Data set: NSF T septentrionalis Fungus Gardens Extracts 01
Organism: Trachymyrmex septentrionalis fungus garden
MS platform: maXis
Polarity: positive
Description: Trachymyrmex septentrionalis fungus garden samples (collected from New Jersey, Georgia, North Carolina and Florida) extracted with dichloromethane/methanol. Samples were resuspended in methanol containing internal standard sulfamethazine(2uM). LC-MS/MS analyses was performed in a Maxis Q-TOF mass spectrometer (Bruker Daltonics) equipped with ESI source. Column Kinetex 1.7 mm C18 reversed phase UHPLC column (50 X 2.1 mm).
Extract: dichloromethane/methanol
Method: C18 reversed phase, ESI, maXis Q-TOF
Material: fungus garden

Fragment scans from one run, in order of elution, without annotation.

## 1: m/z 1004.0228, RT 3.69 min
Ion m/z & intensity \\
377.1066 & 7.7 \\
450.4578 & 6.7 \\
594.8115 & 6.4 \\
648.8522 & 10.8 \\
651.6874 & 7.3 \\
658.8046 & 8.8 \\
713.5808 & 11.2 \\
741.6508 & 9.6 \\
752.8227 & 10.9 \\
786.8808 & 6.9 \\
870.7217 & 9.8 \\
888.7436 & 7.3 \\
921.9879 & 12.8 \\
933.0076 & 8.8 \\
943.8436 & 11.6 \\
943.9924 & 100.0 \\
944.9945 & 30.9 \\
945.0817 & 6.7 \\

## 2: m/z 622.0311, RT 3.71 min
Ion m/z & intensity \\
206.9010 & 7.6 \\
289.0138 & 6.5 \\
297.1036 & 10.9 \\
311.9478 & 6.6 \\
339.0262 & 6.8 \\
366.7983 & 7.1 \\
384.1709 & 6.3 \\
404.8192 & 10.6 \\
415.9624 & 7.2 \\
455.9940 & 7.9 \\
468.8782 & 7.3 \\
484.1620 & 11.8 \\
500.9446 & 12.2 \\
540.0003 & 8.9 \\
541.0367 & 10.0 \\
558.0258 & 6.5 \\
588.7524 & 6.5 \\
622.0298 & 100.0 \\

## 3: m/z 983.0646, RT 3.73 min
Ion m/z & intensity \\
265.9599 & 10.2 \\
270.7990 & 10.5 \\
403.9476 & 12.4 \\
414.9559 & 14.2 \\
438.9182 & 9.9 \\
473.2828 & 11.4 \\
536.8741 & 10.3 \\
658.8066 & 10.2 \\
666.7408 & 10.0 \\
670.9340 & 11.4 \\
758.9723 & 11.0 \\
773.3141 & 11.1 \\
800.6213 & 10.0 \\
844.8518 & 10.5 \\
868.1942 & 9.5 \\
922.0186 & 100.0 \\
923.0227 & 19.6 \\
943.9890 & 11.7 \\

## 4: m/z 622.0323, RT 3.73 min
Ion m/z & intensity \\
289.9445 & 9.6 \\
336.9857 & 15.6 \\
345.9655 & 17.4 \\
359.0774 & 12.3 \\
372.9441 & 13.1 \\
399.0304 & 9.9 \\
399.8918 & 16.9 \\
404.8879 & 9.4 \\
407.0113 & 15.9 \\
414.9235 & 13.1 \\
423.1698 & 13.6 \\
429.9889 & 17.0 \\
438.9095 & 10.6 \\
456.0186 & 12.5 \\
457.9871 & 13.3 \\
534.9921 & 10.9 \\
605.2802 & 11.0 \\
622.0235 & 100.0 \\

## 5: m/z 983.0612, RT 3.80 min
Ion m/z & intensity \\
178.1167 & 15.4 \\
187.1012 & 14.2 \\
359.0226 & 13.3 \\
450.8031 & 14.7 \\
468.9525 & 15.8 \\
481.5116 & 16.0 \\
552.8549 & 16.5 \\
642.7299 & 17.7 \\
676.7450 & 12.6 \\
687.3181 & 15.2 \\
709.9684 & 14.7 \\
730.7240 & 16.1 \\
798.6191 & 17.9 \\
886.0621 & 13.8 \\
919.5358 & 13.5 \\
922.0065 & 100.0 \\
923.0072 & 15.1 \\
943.9814 & 17.0 \\

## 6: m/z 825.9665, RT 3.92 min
Ion m/z & intensity \\
298.8288 & 16.6 \\
392.9493 & 13.4 \\
400.8615 & 17.3 \\
436.8488 & 11.4 \\
446.8957 & 13.8 \\
464.8646 & 12.7 \\
514.5640 & 15.6 \\
546.2762 & 13.4 \\
549.6888 & 14.6 \\
591.8246 & 15.6 \\
618.8766 & 15.3 \\
619.9049 & 13.1 \\
622.9606 & 12.3 \\
632.9354 & 14.0 \\
649.8473 & 11.4 \\
685.1584 & 11.0 \\
689.0605 & 13.3 \\
825.9788 & 100.0 \\

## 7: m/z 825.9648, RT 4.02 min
Ion m/z & intensity \\
190.9161 & 11.5 \\
194.8799 & 6.9 \\
475.0376 & 5.3 \\
477.7056 & 11.0 \\
480.9689 & 6.6 \\
532.2715 & 12.6 \\
584.8113 & 5.6 \\
584.8404 & 6.4 \\
589.5156 & 8.1 \\
598.8241 & 6.3 \\
658.9543 & 7.3 \\
680.9564 & 5.3 \\
680.9978 & 6.3 \\
696.8373 & 6.3 \\
720.1578 & 5.6 \\
784.0162 & 9.1 \\
822.0142 & 9.1 \\
825.9678 & 100.0 \\

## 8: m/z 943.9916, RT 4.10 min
Ion m/z & intensity \\
366.9651 & 6.1 \\
369.9989 & 5.1 \\
378.9465 & 5.7 \\
424.4759 & 8.8 \\
451.4850 & 5.3 \\
452.4928 & 4.4 \\
480.4858 & 11.7 \\
480.9789 & 4.7 \\
489.4876 & 5.1 \\
632.8243 & 5.9 \\
721.9639 & 5.6 \\
722.7330 & 4.5 \\
742.8309 & 4.6 \\
790.0086 & 4.5 \\
829.7892 & 4.9 \\
844.9935 & 4.7 \\
901.9944 & 9.3 \\
943.9907 & 100.0 \\

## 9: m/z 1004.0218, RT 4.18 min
Ion m/z & intensity \\
326.9055 & 14.3 \\
396.9888 & 12.1 \\
417.1268 & 8.2 \\
500.2119 & 11.4 \\
504.5676 & 11.2 \\
514.9990 & 11.4 \\
550.7172 & 8.3 \\
555.5172 & 8.3 \\
565.5943 & 8.6 \\
585.8827 & 11.2 \\
648.9459 & 8.4 \\
658.5599 & 7.8 \\
732.3828 & 10.2 \\
902.7994 & 8.5 \\
943.9125 & 7.7 \\
943.9924 & 100.0 \\
945.0018 & 34.6 \\
945.9943 & 8.7 \\

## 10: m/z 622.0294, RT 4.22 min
Ion m/z & intensity \\
322.9503 & 10.4 \\
329.9622 & 6.2 \\
334.7102 & 10.1 \\
355.2202 & 9.9 \\
376.8950 & 7.6 \\
412.8010 & 9.5 \\
426.9460 & 9.9 \\
439.0848 & 6.2 \\
441.2696 & 7.0 \\
455.9995 & 11.8 \\
465.9974 & 8.5 \\
492.1248 & 5.5 \\
509.9616 & 7.2 \\
512.7715 & 9.5 \\
523.0439 & 7.2 \\
529.3213 & 7.0 \\
540.0046 & 8.8 \\
622.0277 & 100.0 \\

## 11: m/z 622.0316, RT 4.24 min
Ion m/z & intensity \\
183.0429 & 10.4 \\
233.0945 & 9.9 \\
277.9773 & 11.0 \\
351.9664 & 11.5 \\
361.0276 & 16.7 \\
397.1299 & 11.0 \\
400.8494 & 10.1 \\
413.9750 & 10.1 \\
446.8781 & 11.0 \\
478.9874 & 10.1 \\
490.9257 & 12.6 \\
513.0610 & 10.9 \\
526.8813 & 10.1 \\
540.0118 & 51.1 \\
553.8578 & 13.9 \\
558.0267 & 18.0 \\
608.9977 & 11.0 \\
622.0258 & 100.0 \\

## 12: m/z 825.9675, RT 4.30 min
Ion m/z & intensity \\
348.0886 & 16.6 \\
384.9521 & 11.0 \\
457.2517 & 12.3 \\
540.8415 & 17.8 \\
568.2964 & 13.3 \\
572.7665 & 12.5 \\
586.0385 & 15.7 \\
619.1266 & 16.4 \\
633.7783 & 14.4 \\
634.1232 & 14.0 \\
660.8289 & 11.8 \\
681.2903 & 11.6 \\
711.2204 & 14.0 \\
727.1751 & 12.9 \\
755.0694 & 17.6 \\
808.7548 & 11.0 \\
822.0215 & 15.9 \\
825.9636 & 100.0 \\

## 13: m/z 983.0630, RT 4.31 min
Ion m/z & intensity \\
413.2666 & 13.5 \\
420.9582 & 13.3 \\
429.0987 & 13.5 \\
434.9446 & 13.9 \\
522.5193 & 31.3 \\
551.9032 & 13.7 \\
552.9066 & 13.7 \\
593.8657 & 13.5 \\
594.7260 & 14.1 \\
749.0054 & 16.2 \\
763.8211 & 16.6 \\
776.6059 & 15.2 \\
793.0951 & 15.2 \\
802.8655 & 13.9 \\
922.0059 & 100.0 \\
923.0131 & 32.0 \\
925.9903 & 12.9 \\
943.9813 & 18.2 \\

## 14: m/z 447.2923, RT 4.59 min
Ion m/z & intensity \\
201.0250 & 14.3 \\
226.9179 & 10.0 \\
236.9111 & 10.1 \\
241.0276 & 11.7 \\
242.9495 & 14.6 \\
268.8258 & 12.3 \\
268.9896 & 22.9 \\
276.8576 & 12.9 \\
328.9611 & 9.5 \\
331.2124 & 10.3 \\
332.0266 & 6.2 \\
359.2414 & 7.6 \\
366.8408 & 9.4 \\
382.9937 & 15.5 \\
390.2026 & 6.5 \\
413.0450 & 6.7 \\
447.2910 & 100.0 \\

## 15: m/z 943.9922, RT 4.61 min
Ion m/z & intensity \\
301.1046 & 4.3 \\
386.9762 & 4.4 \\
424.4684 & 12.0 \\
447.0022 & 4.4 \\
472.7460 & 4.5 \\
476.0006 & 4.0 \\
481.1967 & 4.7 \\
541.2866 & 3.7 \\
560.7874 & 4.3 \\
564.8171 & 5.0 \\
610.6301 & 4.4 \\
677.9785 & 3.9 \\
695.0781 & 5.1 \\
720.7004 & 3.8 \\
788.2820 & 5.0 \\
828.6757 & 4.3 \\
882.9678 & 3.9 \\
943.9951 & 100.0 \\

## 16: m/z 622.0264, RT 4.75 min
Ion m/z & intensity \\
249.1466 & 14.4 \\
265.0916 & 16.4 \\
268.9423 & 14.4 \\
280.9056 & 13.3 \\
296.8920 & 15.5 \\
333.8235 & 15.9 \\
347.0058 & 10.7 \\
372.8316 & 16.4 \\
397.3895 & 12.0 \\
415.1178 & 10.3 \\
422.8096 & 20.0 \\
452.0262 & 12.9 \\
463.0704 & 12.0 \\
470.8476 & 11.8 \\
540.0110 & 10.5 \\
554.9846 & 11.2 \\
558.0052 & 10.1 \\
622.0317 & 100.0 \\

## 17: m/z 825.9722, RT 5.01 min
Ion m/z & intensity \\
244.0296 & 8.8 \\
271.1698 & 13.4 \\
382.9637 & 15.4 \\
390.1686 & 12.6 \\
555.7917 & 10.8 \\
556.2562 & 11.1 \\
588.2295 & 8.8 \\
588.9744 & 8.5 \\
594.9672 & 10.1 \\
650.0080 & 10.5 \\
672.8685 & 13.9 \\
675.0822 & 15.2 \\
693.0018 & 8.5 \\
700.5574 & 8.5 \\
728.9422 & 11.9 \\
734.6920 & 9.6 \\
822.0517 & 18.5 \\
825.9693 & 100.0 \\

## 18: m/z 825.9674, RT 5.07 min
Ion m/z & intensity \\
255.8688 & 14.7 \\
291.0044 & 14.7 \\
313.9404 & 10.7 \\
324.0077 & 24.2 \\
375.7752 & 22.0 \\
376.8504 & 14.7 \\
378.8614 & 12.0 \\
390.9657 & 12.5 \\
465.9641 & 15.3 \\
578.8220 & 13.5 \\
596.8843 & 11.3 \\
641.0117 & 13.8 \\
650.7454 & 13.6 \\
653.1839 & 11.3 \\
709.0273 & 12.0 \\
725.0439 & 13.5 \\
727.0061 & 14.2 \\
825.9703 & 100.0 \\

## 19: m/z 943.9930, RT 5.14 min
Ion m/z & intensity \\
211.0692 & 8.0 \\
286.9359 & 5.9 \\
289.1734 & 6.5 \\
314.0421 & 5.8 \\
389.0605 & 6.2 \\
424.4848 & 10.8 \\
441.8903 & 6.5 \\
442.4802 & 9.5 \\
455.2635 & 5.9 \\
507.4938 & 8.9 \\
557.0466 & 7.5 \\
597.3860 & 6.6 \\
635.9425 & 6.0 \\
709.2015 & 5.7 \\
714.9024 & 5.7 \\
734.2401 & 8.6 \\
779.0728 & 8.2 \\
943.9945 & 100.0 \\

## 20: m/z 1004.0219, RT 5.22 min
Ion m/z & intensity \\
300.8987 & 11.0 \\
375.8878 & 10.7 \\
400.0095 & 11.8 \\
457.8729 & 10.7 \\
568.8392 & 10.5 \\
579.5769 & 17.1 \\
618.4009 & 11.5 \\
621.0530 & 12.2 \\
650.6264 & 10.7 \\
681.7495 & 11.3 \\
709.0787 & 16.9 \\
710.3971 & 12.0 \\
886.4248 & 14.8 \\
890.6957 & 19.9 \\
943.9960 & 100.0 \\
944.0809 & 14.1 \\
944.3060 & 15.9 \\
945.0026 & 14.1 \\

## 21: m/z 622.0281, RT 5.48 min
Ion m/z & intensity \\
235.0848 & 12.7 \\
261.0198 & 13.6 \\
331.2168 & 12.2 \\
386.8470 & 16.3 \\
396.9191 & 15.0 \\
414.9591 & 12.2 \\
429.1981 & 15.7 \\
434.8638 & 13.1 \\
441.0200 & 12.0 \\
441.1794 & 14.2 \\
441.8878 & 10.3 \\
463.0203 & 10.3 \\
477.9941 & 27.1 \\
482.1165 & 12.5 \\
558.0230 & 13.6 \\
575.0649 & 11.4 \\
576.9959 & 9.7 \\
622.0331 & 100.0 \\

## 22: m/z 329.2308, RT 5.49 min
Ion m/z & intensity \\
187.0940 & 10.5 \\
258.1985 & 14.5 \\
329.2278 & 100.0 \\

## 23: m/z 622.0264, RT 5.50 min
Ion m/z & intensity \\
245.0568 & 52.7 \\
393.9792 & 48.5 \\
408.9955 & 31.5 \\
415.9742 & 44.8 \\
423.0099 & 41.2 \\
441.9146 & 40.6 \\
443.1062 & 41.2 \\
453.2066 & 34.6 \\
466.8385 & 27.9 \\
470.9814 & 41.2 \\
490.8933 & 47.3 \\
498.8432 & 39.4 \\
501.0237 & 30.3 \\
525.0889 & 45.5 \\
540.0101 & 100.0 \\
541.0073 & 50.9 \\
561.2903 & 41.8 \\
614.8213 & 30.9 \\

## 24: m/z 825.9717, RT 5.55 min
Ion m/z & intensity \\
212.9566 & 12.9 \\
233.0357 & 10.8 \\
240.9396 & 10.5 \\
316.0664 & 11.0 \\
335.2049 & 13.3 \\
375.9720 & 9.1 \\
438.9750 & 10.0 \\
508.7924 & 9.4 \\
608.8615 & 10.7 \\
648.8761 & 11.8 \\
651.3666 & 12.9 \\
676.9982 & 9.2 \\
679.9996 & 17.3 \\
699.1235 & 11.2 \\
748.9391 & 10.8 \\
798.9965 & 8.9 \\
822.0182 & 22.8 \\
825.9723 & 100.0 \\

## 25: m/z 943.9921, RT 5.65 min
Ion m/z & intensity \\
279.1335 & 8.0 \\
304.9312 & 7.6 \\
335.9216 & 10.3 \\
341.2016 & 7.2 \\
354.2013 & 7.3 \\
403.0222 & 10.0 \\
413.2716 & 8.3 \\
451.4952 & 8.6 \\
578.5833 & 7.8 \\
611.9963 & 7.3 \\
614.9877 & 11.0 \\
651.7202 & 7.6 \\
759.0294 & 11.9 \\
778.9822 & 10.6 \\
822.9913 & 8.9 \\
908.0873 & 7.6 \\
911.4142 & 8.5 \\
943.9962 & 100.0 \\

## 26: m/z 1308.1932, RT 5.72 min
Ion m/z & intensity \\
275.0654 & 6.4 \\
314.9703 & 5.8 \\
331.1267 & 16.5 \\
387.2047 & 11.0 \\
409.1692 & 10.4 \\
410.1682 & 6.6 \\
427.1784 & 4.7 \\
463.0699 & 5.8 \\
647.4362 & 6.6 \\
687.8706 & 5.3 \\
785.7825 & 7.7 \\
884.9237 & 5.8 \\
922.0148 & 100.0 \\
923.0229 & 31.9 \\
1019.8558 & 5.6 \\
1074.9425 & 6.5 \\
1118.8759 & 4.9 \\
1120.2034 & 4.8 \\

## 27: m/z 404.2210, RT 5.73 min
Ion m/z & intensity \\
175.0153 & 49.4 \\
175.0499 & 13.0 \\
175.0918 & 5.6 \\
223.1722 & 8.9 \\
227.0478 & 16.3 \\
231.0807 & 28.8 \\
232.0812 & 5.5 \\
233.9552 & 9.2 \\
261.0521 & 7.4 \\
275.0662 & 33.0 \\
276.0643 & 6.7 \\
317.9790 & 4.8 \\
331.1317 & 100.0 \\
332.1328 & 32.3 \\
333.1377 & 6.6 \\
355.9636 & 9.1 \\
372.0826 & 5.0 \\
387.1882 & 16.5 \\

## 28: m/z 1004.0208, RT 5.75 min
Ion m/z & intensity \\
303.0084 & 16.6 \\
343.1930 & 11.4 \\
374.8912 & 13.6 \\
409.1826 & 17.2 \\
502.8419 & 13.4 \\
634.9749 & 11.0 \\
652.4436 & 16.0 \\
700.3342 & 16.0 \\
706.0767 & 13.8 \\
775.0378 & 11.0 \\
797.7753 & 12.6 \\
830.9131 & 14.0 \\
858.9640 & 17.2 \\
922.0006 & 13.2 \\
943.9916 & 100.0 \\
944.9888 & 24.2 \\
945.0491 & 14.0 \\
983.4232 & 13.6 \\

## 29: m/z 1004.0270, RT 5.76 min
Ion m/z & intensity \\
352.8508 & 10.4 \\
362.1748 & 9.3 \\
379.0785 & 15.2 \\
428.9005 & 9.3 \\
441.1393 & 13.7 \\
454.4876 & 9.1 \\
508.8697 & 11.5 \\
553.3506 & 10.5 \\
733.8729 & 11.3 \\
734.0062 & 15.7 \\
741.2345 & 9.3 \\
816.8323 & 12.9 \\
849.0270 & 12.2 \\
876.8118 & 11.0 \\
922.0069 & 13.2 \\
943.9894 & 100.0 \\
944.9837 & 27.8 \\
964.0005 & 12.1 \\

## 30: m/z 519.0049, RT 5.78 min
Ion m/z & intensity \\
176.0362 & 17.3 \\
258.9288 & 21.7 \\
259.8986 & 19.1 \\
298.9709 & 20.7 \\
321.9674 & 26.7 \\
365.0010 & 18.1 \\
368.9256 & 23.3 \\
374.0566 & 18.6 \\
377.1926 & 20.9 \\
379.8385 & 22.0 \\
385.2820 & 20.9 \\
386.4760 & 25.9 \\
395.4875 & 100.0 \\
404.4833 & 24.9 \\
424.4816 & 44.8 \\
451.4872 & 22.3 \\
453.0925 & 20.9 \\
480.4812 & 27.0 \\

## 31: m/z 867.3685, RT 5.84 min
Ion m/z & intensity \\
282.9644 & 8.9 \\
290.9046 & 5.7 \\
348.1078 & 7.3 \\
406.9670 & 6.2 \\
413.8531 & 7.6 \\
437.1850 & 4.9 \\
453.1645 & 100.0 \\
453.3064 & 5.4 \\
454.1695 & 14.2 \\
455.1684 & 12.5 \\
489.1608 & 5.5 \\
542.7999 & 6.5 \\
592.2870 & 4.9 \\
635.0222 & 4.9 \\
675.0107 & 7.3 \\
713.1321 & 8.0 \\
788.4185 & 5.5 \\
810.9109 & 6.6 \\

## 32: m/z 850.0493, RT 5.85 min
Ion m/z & intensity \\
340.7837 & 2.7 \\
437.1916 & 95.3 \\
438.1968 & 29.1 \\
438.2844 & 3.7 \\
439.2034 & 11.2 \\
488.3373 & 2.5 \\
514.8235 & 3.2 \\
622.2737 & 2.8 \\
656.0183 & 2.8 \\
675.9883 & 4.3 \\
676.6573 & 2.7 \\
694.9819 & 2.6 \\
696.1288 & 2.9 \\
767.0290 & 3.0 \\
807.9973 & 100.0 \\
809.0014 & 22.6 \\
809.9988 & 3.5 \\
817.9589 & 3.0 \\

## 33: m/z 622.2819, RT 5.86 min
Ion m/z & intensity \\
240.1701 & 40.7 \\
273.1860 & 13.7 \\
329.0189 & 13.7 \\
365.9753 & 16.0 \\
377.0446 & 18.5 \\
377.4669 & 13.4 \\
394.8246 & 14.3 \\
394.9995 & 13.4 \\
420.9288 & 13.4 \\
421.9642 & 13.8 \\
442.2316 & 16.5 \\
472.0462 & 13.8 \\
502.2451 & 46.3 \\
503.2427 & 18.0 \\
562.2650 & 100.0 \\
563.2545 & 30.6 \\
584.9453 & 13.8 \\
622.2768 & 81.2 \\

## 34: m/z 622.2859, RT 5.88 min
Ion m/z & intensity \\
188.0080 & 12.0 \\
196.1076 & 12.6 \\
240.1725 & 29.9 \\
244.1348 & 12.5 \\
277.1048 & 11.8 \\
323.7985 & 14.1 \\
347.9998 & 10.7 \\
370.3216 & 12.1 \\
382.2089 & 21.8 \\
437.1952 & 13.3 \\
443.2366 & 23.3 \\
466.9882 & 11.9 \\
502.2447 & 24.8 \\
562.2657 & 91.2 \\
563.2553 & 20.5 \\
564.2564 & 11.3 \\
584.0104 & 12.1 \\
622.2780 & 100.0 \\

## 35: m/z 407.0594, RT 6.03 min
Ion m/z & intensity \\
190.8817 & 12.9 \\
221.0042 & 11.7 \\
228.9343 & 14.3 \\
243.0995 & 13.1 \\
249.0392 & 50.7 \\
264.7822 & 12.7 \\
267.0571 & 52.0 \\
268.0492 & 16.0 \\
285.0670 & 72.4 \\
288.9144 & 20.3 \\
337.1031 & 10.0 \\
353.0679 & 11.0 \\
371.0831 & 13.5 \\
371.1133 & 16.8 \\
388.9509 & 12.3 \\
389.0441 & 40.7 \\
396.0298 & 14.7 \\
407.0534 & 100.0 \\

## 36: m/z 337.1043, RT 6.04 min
Ion m/z & intensity \\
174.8796 & 9.7 \\
224.1308 & 10.6 \\
250.0526 & 9.7 \\
253.1776 & 6.2 \\
253.2037 & 7.3 \\
256.2557 & 10.9 \\
285.0557 & 6.6 \\
311.1954 & 5.6 \\
337.1006 & 100.0 \\

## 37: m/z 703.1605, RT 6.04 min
Ion m/z & intensity \\
266.1966 & 2.7 \\
267.0532 & 3.0 \\
285.0614 & 8.6 \\
326.2063 & 2.5 \\
371.0833 & 4.7 \\
389.0464 & 57.0 \\
390.0515 & 12.4 \\
391.0462 & 19.5 \\
407.0570 & 100.0 \\
408.0593 & 22.5 \\
409.0541 & 36.8 \\
426.0720 & 2.4 \\
427.0603 & 2.4 \\

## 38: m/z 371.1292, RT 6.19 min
Ion m/z & intensity \\
219.0422 & 7.1 \\
238.9593 & 9.4 \\
241.0340 & 6.1 \\
265.1086 & 7.6 \\
274.0712 & 7.1 \\
313.0335 & 5.4 \\
317.1452 & 58.7 \\
318.1457 & 5.6 \\
331.2053 & 6.5 \\
335.1528 & 92.3 \\
336.1543 & 13.3 \\
339.1631 & 7.4 \\
351.1346 & 9.2 \\
352.2601 & 7.4 \\
353.1624 & 100.0 \\
353.2266 & 7.0 \\
354.1689 & 4.8 \\
355.1693 & 9.1 \\

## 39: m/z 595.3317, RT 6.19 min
Ion m/z & intensity \\
191.1547 & 4.6 \\
209.0918 & 3.7 \\
241.0304 & 5.0 \\
263.1352 & 5.4 \\
317.1397 & 21.6 \\
318.1490 & 7.6 \\
335.1521 & 100.0 \\
336.1590 & 13.3 \\
353.1676 & 60.1 \\
353.2176 & 4.4 \\
354.1651 & 22.4 \\
357.1499 & 3.7 \\
476.9705 & 5.6 \\
484.2046 & 3.7 \\
501.1104 & 3.7 \\
519.0510 & 6.0 \\
539.2653 & 8.7 \\
581.3357 & 4.2 \\

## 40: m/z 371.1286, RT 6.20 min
Ion m/z & intensity \\
170.8671 & 7.5 \\
196.0815 & 9.2 \\
261.1512 & 10.9 \\
272.9114 & 6.2 \\
293.1067 & 9.7 \\
297.1115 & 7.1 \\
298.1047 & 7.7 \\
304.2286 & 10.8 \\
317.1009 & 13.4 \\
317.1417 & 28.5 \\
319.0721 & 6.5 \\
331.2136 & 9.1 \\
335.0904 & 6.6 \\
335.1554 & 96.0 \\
336.1504 & 6.7 \\
344.1344 & 7.9 \\
353.1612 & 100.0 \\
354.1651 & 9.3 \\

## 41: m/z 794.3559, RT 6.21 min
Ion m/z & intensity \\
248.9859 & 18.8 \\
292.2057 & 13.1 \\
319.1098 & 11.3 \\
323.1569 & 10.9 \\
331.0201 & 17.5 \\
339.0733 & 10.9 \\
479.0805 & 10.7 \\
531.1446 & 14.0 \\
539.4236 & 12.1 \\
571.1893 & 12.2 \\
626.9360 & 10.4 \\
633.8452 & 12.4 \\
674.3330 & 21.3 \\
732.2757 & 10.6 \\
734.3391 & 67.0 \\
735.3495 & 28.8 \\
790.7094 & 11.2 \\
794.3529 & 100.0 \\

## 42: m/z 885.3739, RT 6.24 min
Ion m/z & intensity \\
236.1547 & 10.4 \\
242.9992 & 12.8 \\
354.0316 & 13.6 \\
375.2027 & 11.4 \\
429.2051 & 11.7 \\
563.4907 & 10.6 \\
568.6404 & 13.0 \\
571.1833 & 12.0 \\
603.3758 & 10.7 \\
604.9821 & 13.9 \\
616.4357 & 14.7 \\
621.0944 & 14.2 \\
653.4516 & 16.3 \\
732.8953 & 10.9 \\
754.9798 & 12.2 \\
782.9604 & 10.1 \\
826.3549 & 18.2 \\
885.3730 & 100.0 \\

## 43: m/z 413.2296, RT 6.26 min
Ion m/z & intensity \\
185.1357 & 14.3 \\
189.9907 & 13.4 \\
224.8491 & 6.6 \\
251.0828 & 13.4 \\
259.1679 & 8.3 \\
284.9622 & 13.8 \\
286.9006 & 11.2 \\
291.9329 & 9.9 \\
295.1875 & 8.0 \\
327.0735 & 14.1 \\
337.2024 & 18.7 \\
352.8340 & 12.3 \\
353.3225 & 16.5 \\
357.1374 & 8.0 \\
360.9418 & 7.6 \\
371.1544 & 9.3 \\
411.3208 & 6.9 \\
413.2278 & 100.0 \\

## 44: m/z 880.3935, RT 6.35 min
Ion m/z & intensity \\
262.8822 & 8.1 \\
281.1553 & 9.6 \\
291.0778 & 16.0 \\
299.2549 & 8.5 \\
319.2266 & 7.7 \\
323.0908 & 7.5 \\
416.9370 & 7.2 \\
488.0353 & 7.7 \\
509.2080 & 9.9 \\
604.0233 & 8.7 \\
613.8768 & 7.4 \\
623.2745 & 8.0 \\
672.1807 & 8.0 \\
675.1765 & 8.6 \\
821.3750 & 19.9 \\
842.0040 & 12.9 \\
863.2121 & 7.1 \\
880.3962 & 100.0 \\

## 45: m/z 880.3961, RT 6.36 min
Ion m/z & intensity \\
228.1982 & 8.7 \\
290.1846 & 7.1 \\
305.0925 & 8.5 \\
332.9812 & 7.1 \\
379.0475 & 14.3 \\
446.8058 & 8.6 \\
488.2289 & 7.7 \\
505.1724 & 7.4 \\
535.6069 & 7.9 \\
596.8950 & 8.3 \\
634.3865 & 8.5 \\
659.3732 & 9.4 \\
695.2786 & 10.0 \\
820.3774 & 18.5 \\
821.3805 & 18.8 \\
825.3530 & 8.1 \\
851.0215 & 8.3 \\
880.3995 & 100.0 \\

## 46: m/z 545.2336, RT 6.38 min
Ion m/z & intensity \\
181.1198 & 22.0 \\
194.9806 & 26.6 \\
223.1526 & 53.3 \\
240.1456 & 26.1 \\
318.9716 & 17.9 \\
351.1007 & 21.5 \\
369.9972 & 16.0 \\
388.8422 & 25.8 \\
395.9883 & 20.9 \\
421.2695 & 19.8 \\
425.1906 & 43.5 \\
426.1971 & 22.0 \\
442.4885 & 25.0 \\
485.2107 & 78.2 \\
491.2798 & 20.6 \\
508.9897 & 19.6 \\
531.0171 & 19.8 \\
545.2385 & 100.0 \\

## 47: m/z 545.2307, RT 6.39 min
Ion m/z & intensity \\
217.0851 & 69.9 \\
305.0772 & 41.9 \\
312.1009 & 50.7 \\
326.8104 & 52.2 \\
336.8491 & 43.4 \\
340.9370 & 50.7 \\
366.1910 & 47.8 \\
376.0150 & 64.7 \\
395.4870 & 48.5 \\
412.8850 & 47.8 \\
419.1819 & 64.0 \\
424.0729 & 49.3 \\
424.7525 & 62.5 \\
425.9211 & 42.6 \\
434.2383 & 56.6 \\
446.3764 & 62.5 \\
485.1969 & 94.8 \\
545.2258 & 100.0 \\

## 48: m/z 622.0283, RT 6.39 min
Ion m/z & intensity \\
213.0860 & 11.2 \\
267.0482 & 6.7 \\
405.8034 & 18.6 \\
407.2044 & 17.7 \\
415.3952 & 18.0 \\
416.9235 & 12.2 \\
416.9928 & 15.0 \\
438.9536 & 10.6 \\
439.2457 & 5.9 \\
455.9853 & 11.5 \\
489.0692 & 7.7 \\
532.6854 & 9.6 \\
540.0251 & 16.0 \\
607.9496 & 11.4 \\
619.6675 & 13.9 \\
622.0281 & 100.0 \\

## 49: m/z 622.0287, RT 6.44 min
Ion m/z & intensity \\
217.1125 & 13.5 \\
278.9623 & 12.8 \\
288.9263 & 11.6 \\
342.1499 & 10.9 \\
384.7708 & 15.5 \\
401.2229 & 13.9 \\
404.9560 & 12.0 \\
414.3088 & 18.1 \\
432.2299 & 12.8 \\
444.2118 & 11.3 \\
448.1037 & 11.3 \\
477.9970 & 11.8 \\
518.0054 & 11.3 \\
540.0012 & 15.8 \\
558.0062 & 11.6 \\
563.2465 & 21.7 \\
585.0432 & 12.2 \\
622.0314 & 100.0 \\

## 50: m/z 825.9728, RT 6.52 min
Ion m/z & intensity \\
177.0473 & 12.3 \\
181.1007 & 17.7 \\
277.0079 & 12.5 \\
311.1668 & 14.4 \\
344.9029 & 20.8 \\
396.8447 & 11.7 \\
399.1760 & 11.3 \\
506.8282 & 11.3 \\
509.2454 & 18.5 \\
526.0671 & 11.2 \\
540.0727 & 11.2 \\
616.5575 & 17.5 \\
661.0276 & 12.5 \\
680.7119 & 14.6 \\
762.7989 & 13.7 \\
820.4066 & 11.0 \\
824.0602 & 12.5 \\
825.9844 & 100.0 \\

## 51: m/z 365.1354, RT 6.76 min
Ion m/z & intensity \\
187.1469 & 12.0 \\
237.0140 & 9.7 \\
243.0905 & 29.4 \\
284.2960 & 8.4 \\
305.0473 & 4.0 \\
320.2783 & 9.6 \\
325.3843 & 12.9 \\
342.2382 & 10.8 \\
344.9729 & 10.6 \\
349.1306 & 7.9 \\
365.1403 & 100.0 \\

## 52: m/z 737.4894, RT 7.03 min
Ion m/z & intensity \\
309.1598 & 11.0 \\
339.1102 & 6.9 \\
380.2390 & 100.0 \\
380.3368 & 9.3 \\
381.2491 & 24.6 \\
381.2845 & 7.7 \\
392.9411 & 8.9 \\
396.9041 & 9.7 \\
404.9920 & 7.1 \\
429.7754 & 9.6 \\
441.2789 & 6.1 \\
583.6925 & 6.9 \\
587.7332 & 6.4 \\
623.3137 & 8.9 \\
647.7061 & 7.8 \\
679.0112 & 9.0 \\
734.5051 & 6.6 \\
735.5147 & 7.0 \\

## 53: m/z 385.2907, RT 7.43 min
Ion m/z & intensity \\
213.0810 & 10.4 \\
233.1865 & 11.5 \\
237.1179 & 21.0 \\
253.1338 & 9.0 \\
288.8354 & 12.9 \\
332.2336 & 12.4 \\
367.1466 & 8.9 \\
382.0354 & 6.7 \\
383.0805 & 8.2 \\
385.2940 & 100.0 \\

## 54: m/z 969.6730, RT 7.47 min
Ion m/z & intensity \\
268.2638 & 12.4 \\
276.0428 & 14.9 \\
290.1989 & 12.1 \\
291.2231 & 11.9 \\
303.1509 & 15.0 \\
450.3105 & 24.6 \\
462.2875 & 22.9 \\
489.2297 & 13.3 \\
536.8792 & 13.3 \\
605.3550 & 12.4 \\
643.0056 & 11.9 \\
670.5953 & 12.9 \\
701.1462 & 14.3 \\
716.8528 & 12.6 \\
758.5860 & 14.0 \\
897.2919 & 11.9 \\
967.9058 & 11.9 \\
969.6670 & 100.0 \\

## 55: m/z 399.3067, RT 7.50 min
Ion m/z & intensity \\
183.0211 & 8.9 \\
199.0326 & 5.5 \\
200.0296 & 9.9 \\
207.1001 & 9.1 \\
212.0589 & 10.8 \\
219.0830 & 12.4 \\
226.9104 & 9.6 \\
313.1118 & 8.8 \\
371.1176 & 8.5 \\
381.1734 & 6.7 \\
399.3056 & 100.0 \\

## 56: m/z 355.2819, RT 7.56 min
Ion m/z & intensity \\
218.8063 & 6.7 \\
241.0413 & 10.4 \\
253.2851 & 9.1 \\
254.9115 & 5.9 \\
290.0236 & 7.5 \\
291.9973 & 7.1 \\
313.3878 & 11.0 \\
323.1653 & 10.7 \\
331.2271 & 7.3 \\
336.1595 & 9.7 \\
342.2019 & 4.4 \\
355.2817 & 100.0 \\

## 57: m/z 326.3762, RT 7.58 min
Ion m/z & intensity \\
186.2204 & 24.5 \\
189.1066 & 20.4 \\
213.1349 & 12.5 \\
214.2544 & 12.7 \\
221.0303 & 11.8 \\
261.1044 & 13.2 \\
278.0502 & 9.4 \\
326.3756 & 100.0 \\

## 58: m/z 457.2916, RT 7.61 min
Ion m/z & intensity \\
190.1229 & 7.3 \\
208.1285 & 6.1 \\
208.1608 & 10.8 \\
218.9874 & 7.0 \\
227.1469 & 7.6 \\
232.1118 & 7.6 \\
257.2257 & 10.4 \\
293.2142 & 7.7 \\
322.2031 & 6.0 \\
325.2758 & 8.0 \\
341.2418 & 8.3 \\
359.1911 & 12.2 \\
397.2404 & 8.4 \\
399.1377 & 6.3 \\
415.1858 & 6.0 \\
420.2171 & 6.5 \\
423.3136 & 9.2 \\
457.2925 & 100.0 \\

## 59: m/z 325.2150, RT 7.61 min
Ion m/z & intensity \\
186.2166 & 100.0 \\
255.0473 & 76.6 \\
263.1183 & 57.8 \\

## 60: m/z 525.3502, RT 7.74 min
Ion m/z & intensity \\
189.1353 & 15.0 \\
229.1256 & 15.5 \\
234.1441 & 10.4 \\
248.1234 & 10.5 \\
269.1892 & 12.3 \\
331.1279 & 10.5 \\
377.2080 & 10.2 \\
379.1469 & 10.0 \\
387.9870 & 10.5 \\
389.2558 & 12.8 \\
435.0713 & 11.5 \\
447.2976 & 24.9 \\
462.2667 & 13.6 \\
496.8729 & 13.2 \\
505.3468 & 17.9 \\
522.8398 & 13.7 \\
523.4194 & 17.1 \\
525.3504 & 100.0 \\

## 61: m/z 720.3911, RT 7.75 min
Ion m/z & intensity \\
181.9978 & 15.5 \\
253.1324 & 20.5 \\
258.1938 & 15.5 \\
268.1712 & 29.1 \\
284.1713 & 19.9 \\
286.1802 & 71.5 \\
299.0451 & 15.9 \\
304.1850 & 29.6 \\
396.1055 & 18.4 \\
434.2101 & 18.4 \\
437.1722 & 20.1 \\
443.2032 & 27.1 \\
600.3607 & 25.6 \\
650.8674 & 16.6 \\
660.3817 & 76.3 \\
683.4066 & 19.3 \\
685.4182 & 16.8 \\
720.3956 & 100.0 \\

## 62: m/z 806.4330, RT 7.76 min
Ion m/z & intensity \\
185.1068 & 10.3 \\
196.8669 & 11.8 \\
266.1898 & 14.0 \\
294.2066 & 13.0 \\
313.1938 & 11.9 \\
330.2128 & 9.4 \\
390.2274 & 11.1 \\
418.2567 & 8.8 \\
445.4457 & 12.2 \\
575.3165 & 9.1 \\
605.8204 & 13.2 \\
625.9930 & 8.8 \\
725.8805 & 9.1 \\
742.3797 & 11.1 \\
746.4224 & 11.7 \\
747.3991 & 9.0 \\
770.3076 & 8.8 \\
806.4320 & 100.0 \\

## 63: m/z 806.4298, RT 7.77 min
Ion m/z & intensity \\
250.1456 & 14.9 \\
266.1959 & 13.0 \\
299.2497 & 15.1 \\
331.2075 & 17.1 \\
370.2766 & 16.5 \\
373.2334 & 16.7 \\
390.2620 & 13.9 \\
399.8563 & 17.6 \\
450.2418 & 13.8 \\
455.1757 & 13.4 \\
468.2725 & 15.1 \\
626.3839 & 16.1 \\
634.2762 & 13.8 \\
687.3934 & 19.3 \\
719.0133 & 13.2 \\
746.4049 & 26.0 \\
747.4134 & 27.1 \\
806.4285 & 100.0 \\

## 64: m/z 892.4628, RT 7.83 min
Ion m/z & intensity \\
183.1167 & 10.4 \\
218.1225 & 14.0 \\
356.2250 & 10.5 \\
362.9257 & 10.6 \\
398.2371 & 9.0 \\
477.2839 & 10.1 \\
567.3098 & 11.2 \\
577.1879 & 8.8 \\
605.0385 & 9.0 \\
660.3788 & 10.6 \\
665.6343 & 8.8 \\
681.3392 & 9.7 \\
786.4434 & 12.0 \\
790.0283 & 9.0 \\
832.4141 & 12.2 \\
832.4416 & 12.4 \\
834.4292 & 9.7 \\
892.4628 & 100.0 \\

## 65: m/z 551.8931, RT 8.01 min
Ion m/z & intensity \\
204.1497 & 78.4 \\
232.9987 & 64.3 \\
253.2193 & 43.8 \\
255.1531 & 33.9 \\
261.1654 & 39.2 \\
283.2765 & 45.6 \\
340.3206 & 100.0 \\
341.3140 & 52.1 \\
358.1600 & 38.0 \\
373.0718 & 47.9 \\
379.3695 & 35.7 \\
389.2549 & 83.1 \\
422.3905 & 35.1 \\
475.0163 & 53.2 \\
489.2791 & 45.0 \\
496.2939 & 37.4 \\
513.3004 & 36.8 \\
531.4340 & 55.0 \\

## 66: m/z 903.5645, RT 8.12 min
Ion m/z & intensity \\
263.0818 & 15.7 \\
306.0398 & 33.9 \\
314.2743 & 12.0 \\
341.1658 & 14.5 \\
341.9741 & 18.8 \\
349.0756 & 15.9 \\
437.7047 & 14.3 \\
577.5277 & 19.0 \\
618.1893 & 11.6 \\
709.4447 & 11.1 \\
725.5354 & 14.0 \\
781.5692 & 20.3 \\
782.3655 & 14.0 \\
841.4448 & 11.4 \\
847.3907 & 10.9 \\
860.5132 & 33.3 \\
894.4769 & 12.6 \\
903.5707 & 100.0 \\

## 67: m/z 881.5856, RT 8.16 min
Ion m/z & intensity \\
166.0722 & 13.4 \\
184.0342 & 17.9 \\
193.0992 & 29.0 \\
222.1720 & 15.3 \\
232.0830 & 14.5 \\
248.0350 & 51.8 \\
249.0640 & 28.8 \\
250.0700 & 13.8 \\
266.0439 & 31.1 \\
273.0646 & 32.5 \\
284.0526 & 49.0 \\
285.0590 & 13.7 \\
291.0744 & 100.0 \\
309.0872 & 39.6 \\
323.0977 & 22.2 \\
327.0949 & 71.3 \\
449.7566 & 14.2 \\
819.4359 & 16.6 \\

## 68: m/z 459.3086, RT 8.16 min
Ion m/z & intensity \\
191.1411 & 3.4 \\
211.1390 & 5.7 \\
242.9299 & 4.1 \\
245.0540 & 4.7 \\
313.2683 & 3.3 \\
378.3154 & 2.1 \\
399.1472 & 3.8 \\
403.2094 & 4.7 \\
457.3498 & 25.1 \\
459.3073 & 100.0 \\

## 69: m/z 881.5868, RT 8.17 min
Ion m/z & intensity \\
168.0638 & 20.9 \\
168.0942 & 13.3 \\
184.0352 & 17.1 \\
193.0960 & 38.3 \\
198.0538 & 26.7 \\
248.0301 & 94.6 \\
249.0616 & 39.0 \\
250.0462 & 17.2 \\
266.0391 & 56.0 \\
284.0548 & 79.2 \\
285.2328 & 13.7 \\
291.0746 & 99.2 \\
292.0792 & 22.8 \\
309.0862 & 54.3 \\
327.0948 & 100.0 \\
341.1058 & 13.2 \\
525.2821 & 12.6 \\
593.2358 & 12.8 \\

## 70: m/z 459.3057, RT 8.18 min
Ion m/z & intensity \\
191.1609 & 4.3 \\
222.1818 & 3.3 \\
238.9591 & 3.9 \\
272.1612 & 2.4 \\
295.2025 & 1.8 \\
337.2131 & 2.9 \\
397.2946 & 1.5 \\
457.3559 & 11.8 \\
459.3072 & 100.0 \\

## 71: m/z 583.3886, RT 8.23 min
Ion m/z & intensity \\
250.1496 & 9.2 \\
326.7747 & 10.1 \\
351.0106 & 9.2 \\
366.3326 & 7.2 \\
389.2528 & 25.8 \\
428.4123 & 8.8 \\
434.1218 & 8.6 \\
447.2841 & 13.1 \\
482.9600 & 9.1 \\
490.1769 & 10.1 \\
491.3557 & 10.5 \\
505.3308 & 7.4 \\
546.9662 & 10.4 \\
549.4965 & 9.3 \\
563.3812 & 13.2 \\
564.5135 & 9.4 \\
581.3701 & 7.6 \\
583.3927 & 100.0 \\

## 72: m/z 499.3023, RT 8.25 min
Ion m/z & intensity \\
175.0786 & 3.3 \\
181.1209 & 2.7 \\
194.1171 & 3.7 \\
208.1321 & 2.6 \\
209.1576 & 3.0 \\
236.1357 & 7.5 \\
238.9374 & 1.2 \\
254.1377 & 5.7 \\
326.2396 & 2.7 \\
369.8508 & 3.8 \\
375.1978 & 1.7 \\
418.2791 & 2.1 \\
439.2888 & 2.2 \\
440.2855 & 2.1 \\
441.2122 & 2.6 \\
442.2674 & 3.2 \\
496.4854 & 2.4 \\
499.3037 & 100.0 \\

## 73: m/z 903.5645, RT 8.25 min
Ion m/z & intensity \\
248.8160 & 13.2 \\
306.0358 & 92.3 \\
316.0766 & 13.6 \\
349.0771 & 40.1 \\
350.0910 & 19.1 \\
356.1504 & 14.0 \\
421.1981 & 12.9 \\
510.3303 & 13.2 \\
523.4700 & 18.2 \\
576.4921 & 14.3 \\
577.5191 & 19.7 \\
579.5311 & 12.7 \\
633.3261 & 13.9 \\
665.3192 & 13.0 \\
780.5626 & 17.1 \\
860.5266 & 39.8 \\
862.5431 & 26.9 \\
903.5655 & 100.0 \\

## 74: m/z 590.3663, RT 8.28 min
Ion m/z & intensity \\
179.1164 & 13.6 \\
193.0873 & 12.7 \\
202.9914 & 10.8 \\
223.0960 & 9.9 \\
224.1061 & 13.5 \\
234.1481 & 40.5 \\
276.1293 & 11.7 \\
296.9156 & 9.9 \\
301.2193 & 12.8 \\
334.2804 & 9.9 \\
358.2000 & 9.9 \\
362.1553 & 14.2 \\
474.2502 & 12.3 \\
478.2461 & 11.9 \\
479.2525 & 11.9 \\
498.1940 & 11.7 \\
530.3456 & 42.2 \\
590.3654 & 100.0 \\
